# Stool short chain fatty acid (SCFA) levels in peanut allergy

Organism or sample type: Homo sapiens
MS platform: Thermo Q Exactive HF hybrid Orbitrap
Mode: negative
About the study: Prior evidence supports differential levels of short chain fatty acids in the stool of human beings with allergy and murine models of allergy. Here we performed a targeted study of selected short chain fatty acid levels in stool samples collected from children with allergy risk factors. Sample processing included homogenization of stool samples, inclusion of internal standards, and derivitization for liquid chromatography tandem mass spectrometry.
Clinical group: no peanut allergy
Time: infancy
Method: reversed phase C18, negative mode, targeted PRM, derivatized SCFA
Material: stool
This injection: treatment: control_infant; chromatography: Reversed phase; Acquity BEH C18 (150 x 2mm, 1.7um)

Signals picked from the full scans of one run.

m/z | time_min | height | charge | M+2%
312.136 | 9.56 | 2.5e4 | - | -
443.866 | 9.56 | 9.9e3 | - | -
230.988 | 9.56 | 9.8e3 | - | -
208.984 | 9.56 | 9.2e3 | - | -
156.894 | 9.56 | 7.8e3 | - | -
208.072 | 9.56 | 7.5e3 | - | -
259.934 | 9.56 | 7.3e3 | - | -
343.867 | 9.56 | 1.5e4 | - | -
227.011 | 9.56 | 1.4e4 | - | -
269.002 | 9.56 | 1.2e4 | - | -
236.759 | 9.56 | 1.1e4 | - | -
281.025 | 9.56 | 7.6e3 | - | -
342.825 | 9.56 | 6.1e3 | - | -
236.995 | 9.57 | 7.7e3 | - | -
307.891 | 9.57 | 7.4e3 | - | -
294.998 | 9.57 | 8.8e3 | - | -
171.830 | 9.58 | 1.9e4 | - | -
287.906 | 9.58 | 8.5e3 | - | -
234.158 | 9.58 | 8.0e3 | - | -
250.145 | 9.58 | 7.4e3 | - | -
162.838 | 9.58 | 7.2e3 | - | -
227.129 | 9.58 | 1.7e4 | - | -
405.000 | 9.59 | 7.9e3 | - | -
459.048 | 9.59 | 7.8e3 | - | -
162.893 | 9.59 | 1.6e4 | - | -
274.992 | 9.59 | 1.2e4 | - | -
166.014 | 9.59 | 9.4e3 | - | -
409.051 | 9.59 | 7.0e3 | - | -
356.831 | 9.60 | 1.1e4 | - | -
465.018 | 9.60 | 1.1e4 | - | -
429.000 | 9.60 | 9.0e3 | - | -
233.947 | 9.60 | 8.4e3 | - | -
371.034 | 9.60 | 7.7e3 | - | -
235.003 | 9.60 | 7.7e3 | - | -
186.998 | 9.60 | 7.5e3 | - | -
197.075 | 9.60 | 7.2e3 | - | -
324.017 | 9.60 | 6.4e3 | - | -
249.964 | 9.60 | 6.8e3 | - | -
327.005 | 9.61 | 1.2e4 | - | -
254.921 | 9.61 | 1.2e4 | - | -
172.829 | 9.61 | 8.5e3 | - | -
317.830 | 9.61 | 8.1e3 | - | -
259.856 | 9.61 | 6.1e3 | - | -
232.944 | 9.61 | 5.9e3 | - | -
220.913 | 9.61 | 1.3e4 | - | -
171.980 | 9.62 | 1.8e4 | - | -
298.156 | 9.62 | 9.2e3 | - | -
215.013 | 9.62 | 8.3e3 | - | -
243.947 | 9.62 | 7.5e3 | - | -
349.030 | 9.62 | 7.4e3 | - | -
159.981 | 9.62 | 7.2e3 | - | -
242.014 | 9.62 | 7.1e3 | - | -
275.012 | 9.62 | 6.2e3 | - | -
197.003 | 9.62 | 5.7e3 | - | -
455.014 | 9.62 | 8.0e3 | - | -
279.026 | 9.62 | 6.8e3 | - | -
307.105 | 9.62 | 1.2e4 | - | -
461.007 | 9.62 | 7.0e3 | - | -
294.010 | 9.62 | 6.9e3 | - | -
265.067 | 9.62 | 6.8e3 | - | -
249.019 | 9.62 | 6.7e3 | - | -
231.006 | 9.63 | 2.7e4 | - | -
261.099 | 9.63 | 1.2e4 | - | -
407.035 | 9.63 | 6.5e3 | - | -
322.887 | 9.63 | 6.5e3 | - | -
219.845 | 9.63 | 7.0e3 | - | -
180.899 | 9.63 | 6.2e3 | - | -
280.011 | 9.64 | 9.5e3 | - | -
219.862 | 9.64 | 8.7e3 | - | -
153.868 | 9.64 | 8.6e3 | - | -
398.990 | 9.64 | 7.5e3 | - | -
261.000 | 9.64 | 7.3e3 | - | -
196.984 | 9.64 | 7.0e3 | - | -
271.038 | 9.64 | 6.6e3 | - | -
181.009 | 9.64 | 6.3e3 | - | -
396.994 | 9.64 | 6.2e3 | - | -
335.054 | 9.65 | 1.3e4 | - | -
329.043 | 9.65 | 1.0e4 | - | -
166.926 | 9.65 | 9.3e3 | - | -
254.986 | 9.65 | 8.1e3 | - | -
216.937 | 9.65 | 8.0e3 | - | -
340.203 | 9.65 | 6.6e3 | - | -
154.995 | 9.65 | 6.5e3 | - | -
212.910 | 9.66 | 9.9e3 | - | -
302.899 | 9.66 | 9.3e3 | - | -
259.020 | 9.66 | 7.0e3 | - | -
176.951 | 9.66 | 6.6e3 | - | -
333.938 | 9.66 | 6.5e3 | - | -
437.276 | 9.66 | 2.1e4 | - | -
352.988 | 9.66 | 9.6e3 | - | -
208.984 | 9.66 | 8.8e3 | - | -
435.028 | 9.66 | 7.2e3 | - | -
461.007 | 9.66 | 6.8e3 | - | -
236.995 | 9.66 | 6.8e3 | - | -
397.011 | 9.66 | 6.1e3 | - | -
290.991 | 9.67 | 1.1e4 | - | -
309.100 | 9.67 | 9.9e3 | - | -
214.993 | 9.67 | 7.3e3 | - | -
381.036 | 9.67 | 7.1e3 | - | -
356.023 | 9.67 | 6.8e3 | - | -
